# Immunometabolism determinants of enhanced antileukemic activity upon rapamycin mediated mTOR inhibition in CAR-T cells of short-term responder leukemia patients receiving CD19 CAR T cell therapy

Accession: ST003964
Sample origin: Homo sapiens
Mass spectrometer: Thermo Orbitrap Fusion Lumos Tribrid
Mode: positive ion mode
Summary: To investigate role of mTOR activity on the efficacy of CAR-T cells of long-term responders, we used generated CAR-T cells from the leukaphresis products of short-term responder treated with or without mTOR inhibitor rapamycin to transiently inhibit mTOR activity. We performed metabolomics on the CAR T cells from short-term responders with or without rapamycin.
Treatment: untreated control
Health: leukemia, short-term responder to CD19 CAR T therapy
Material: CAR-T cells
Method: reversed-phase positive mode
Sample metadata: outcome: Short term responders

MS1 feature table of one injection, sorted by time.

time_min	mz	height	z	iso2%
15.40	181.0860	7.8e5	-	-
15.40	744.5550	7.5e5	-	-
15.40	151.1481	7.4e5	-	-
15.40	658.2050	6.9e5	-	-
15.40	327.1418	6.5e5	-	-
15.40	161.1325	5.6e5	-	-
15.40	372.2744	5.6e5	-	-
15.40	456.3686	5.5e5	-	-
15.40	478.2644	4.6e5	-	-
15.40	430.3525	4.5e5	-	-
15.41	377.3262	1.6e6	-	-
15.41	595.1372	1.2e6	1	-
15.41	281.0511	8.5e5	-	-
15.41	613.1475	7.2e5	-	-
15.41	378.3579	7.0e5	-	-
15.41	286.2015	6.7e5	-	-
15.41	520.3119	5.4e5	-	-
15.41	374.2900	4.2e5	-	-
15.42	402.3218	8.5e5	-	-
15.42	386.2537	7.6e5	-	-
15.42	529.2622	6.6e5	-	-
15.43	356.0703	1.0e6	-	-
15.43	474.3062	6.7e5	-	-
15.43	167.0703	5.2e5	-	-
15.43	281.2110	4.8e5	-	-
15.43	359.2064	4.7e5	-	-
15.46	1075.3038	9.8e5	-	-
15.46	279.2319	8.7e5	-	-
15.46	137.1325	7.5e5	-	-
15.46	203.2199	6.5e5	-	-
15.46	542.4416	5.3e5	-	-
15.46	283.1905	4.7e5	-	-
15.46	414.2338	4.4e5	-	-
15.46	315.2531	1.1e6	-	-
15.46	880.2815	1.1e6	-	-
15.46	879.2823	9.5e5	-	-
15.46	221.1173	5.4e5	-	-
15.46	419.3525	5.3e5	-	-
15.46	705.2119	5.1e5	-	-
15.46	508.2753	4.8e5	-	-
15.46	153.0546	4.7e5	-	-
15.47	122.0994	1.6e6	-	-
15.47	472.3996	1.0e6	-	-
15.47	816.2140	6.1e5	-	-
15.47	405.2661	6.1e5	-	-
15.47	482.4219	5.8e5	-	-
15.47	468.2806	4.9e5	-	-
15.48	414.2482	5.8e5	-	-
15.48	185.1173	5.5e5	-	-
15.48	515.2832	5.5e5	-	-
15.48	366.2121	5.4e5	-	-
15.48	267.1955	5.3e5	-	-
15.48	477.3564	4.9e5	-	-
15.49	1074.3048	1.3e6	-	-
15.49	149.0961	1.0e6	-	-
15.49	147.1168	8.0e5	-	-
15.49	437.3627	7.3e5	-	-
15.49	403.3191	6.8e5	-	-
15.49	349.3099	6.5e5	-	-
15.49	225.1488	5.7e5	-	-
15.49	470.2593	5.5e5	-	-
15.49	279.1954	5.5e5	-	-
15.49	137.0596	4.1e5	-	-
15.50	878.2820	1.2e6	-	-
15.50	278.1598	1.1e6	-	-
15.50	454.3892	6.8e5	-	-
15.50	138.9953	6.5e5	-	-
15.50	477.3942	5.7e5	-	-
15.51	122.1009	1.7e6	-	-
15.51	125.0596	1.3e6	-	-
15.51	855.2477	7.4e5	-	-
15.51	416.2281	6.8e5	-	-
15.51	402.2128	5.3e5	-	-
15.51	564.3370	4.8e5	-	-
15.52	111.5219	1.3e6	-	-
15.52	376.2690	6.8e5	-	-
15.52	437.2149	6.1e5	-	-
15.52	115.9641	6.0e5	-	-
15.52	101.5087	5.8e5	-	-
15.52	271.1905	5.5e5	-	-
15.52	346.2591	5.3e5	-	-
15.52	112.5196	4.5e5	-	-
15.52	272.1857	4.5e5	-	-
15.55	352.1966	1.2e6	-	-
15.55	113.0167	8.3e5	-	-
15.55	165.1134	8.2e5	-	-
15.55	207.0175	6.5e5	-	-
15.55	100.0139	6.3e5	-	-
15.55	339.2165	6.3e5	-	-
15.55	540.4986	6.1e5	-	-
15.55	194.1540	5.9e5	-	-
15.55	1003.2870	5.8e5	-	-
15.55	154.0863	4.8e5	-	-
15.55	586.4677	4.8e5	-	-
15.57	141.0910	1.7e6	-	-
15.57	251.1642	1.3e6	-	-
15.57	159.1168	1.0e6	-	-
15.57	127.0753	8.1e5	-	-
15.57	215.1277	7.4e5	-	-
15.57	411.2381	6.3e5	-	-
15.57	155.0702	5.3e5	-	-
15.57	481.2791	5.1e5	-	-
15.58	512.4316	8.7e5	-	-
15.58	167.0702	6.9e5	-	-
15.58	399.2376	6.3e5	-	-
15.58	358.2586	4.8e5	-	-
15.58	262.1800	4.4e5	-	-
15.59	409.2012	1.3e6	-	-
15.59	133.1011	9.6e5	-	-
15.59	109.1011	8.9e5	-	-
15.59	131.0702	8.9e5	-	-
15.60	139.1117	1.7e6	-	-
15.60	140.9957	9.3e5	-	-
15.60	207.1380	7.3e5	-	-
15.60	446.3113	6.4e5	-	-
15.60	221.1173	5.9e5	-	-
15.60	393.2290	5.8e5	-	-
15.61	716.5523	1.2e6	1	-
15.61	1148.3231	6.6e5	-	-
15.61	761.5863	6.1e5	-	-
15.61	574.4683	5.5e5	-	-
15.61	158.1539	5.0e5	-	-
15.62	672.5262	1.6e6	-	-
15.62	404.2282	1.1e6	-	-
15.62	629.5036	1.0e6	-	-
15.62	151.0754	7.3e5	-	-
15.62	221.1538	6.5e5	-	-
15.62	169.1223	6.4e5	-	-
15.62	480.3166	6.0e5	-	-
15.62	321.2790	5.7e5	-	-
15.62	137.1324	5.4e5	-	-
15.62	437.2544	5.4e5	-	-
15.62	265.2164	5.2e5	-	-
15.63	424.2544	1.0e6	-	-
15.63	376.1965	8.3e5	-	-
15.63	209.1536	7.3e5	-	-
15.63	223.1694	6.8e5	-	-
15.63	301.1647	6.1e5	-	-
15.63	347.2253	6.0e5	-	-
15.63	478.2648	5.5e5	-	-
15.63	533.2568	4.9e5	-	-
15.63	368.2279	4.9e5	-	-
15.63	479.4097	4.7e5	-	-
15.63	422.2751	1.5e6	-	-
15.63	500.4310	1.2e6	-	-
15.63	398.2386	1.0e6	-	-
15.63	122.1034	9.6e5	-	-
15.63	213.1123	9.4e5	-	-
15.63	345.1522	7.5e5	-	-
15.63	101.0597	7.4e5	-	-
15.63	265.1799	5.6e5	-	-
15.63	166.0863	5.5e5	-	-
15.63	250.1440	4.8e5	-	-
15.63	470.2598	4.8e5	-	-
15.64	394.2436	1.5e6	-	-
15.64	378.2487	1.4e6	-	-
15.64	209.1172	1.4e6	-	-
15.64	492.2805	9.9e5	-	-
15.64	366.2123	7.3e5	-	-
15.64	143.9589	7.0e5	-	-
15.64	192.1020	6.8e5	-	-
15.64	287.1487	6.2e5	-	-
15.64	428.3370	6.2e5	-	-
15.64	293.1367	5.8e5	-	-
15.64	522.2909	5.8e5	-	-
15.64	179.1431	5.7e5	-	-
15.64	138.0994	5.4e5	-	-
15.64	529.2624	5.2e5	-	-
15.64	153.0546	5.1e5	-	-
15.65	1002.2853	1.3e6	-	-
15.65	151.1117	1.2e6	-	-
15.65	309.1312	8.2e5	-	-
15.65	339.1415	7.7e5	-	-
15.65	426.2334	6.9e5	-	-
15.65	488.3215	6.8e5	-	-
15.65	401.1785	6.3e5	-	-
15.65	481.2794	5.9e5	-	-
15.65	515.2831	4.9e5	-	-
15.65	372.2742	4.8e5	-	-
15.65	523.2897	4.5e5	-	-
15.67	358.2442	1.4e6	-	-
15.67	448.2542	1.2e6	-	-
15.67	515.2462	8.0e5	-	-
15.67	485.2731	7.7e5	-	-
15.67	383.1677	7.7e5	-	-
15.67	481.2410	6.9e5	-	-
15.67	813.6197	6.3e5	-	-
15.67	518.3324	6.2e5	-	-
15.67	463.4148	5.3e5	-	-
15.68	115.0753	1.7e6	-	-
15.68	122.1010	1.4e6	-	-
15.68	410.2387	1.3e6	-	-
15.68	466.3011	1.3e6	-	-
15.68	494.2961	1.2e6	-	-
15.68	234.1322	1.2e6	-	-
15.68	513.2673	1.1e6	-	-
15.68	307.1902	1.1e6	-	-
15.68	471.2200	9.3e5	-	-
15.68	372.2379	8.7e5	-	-
15.68	444.2956	8.3e5	-	-
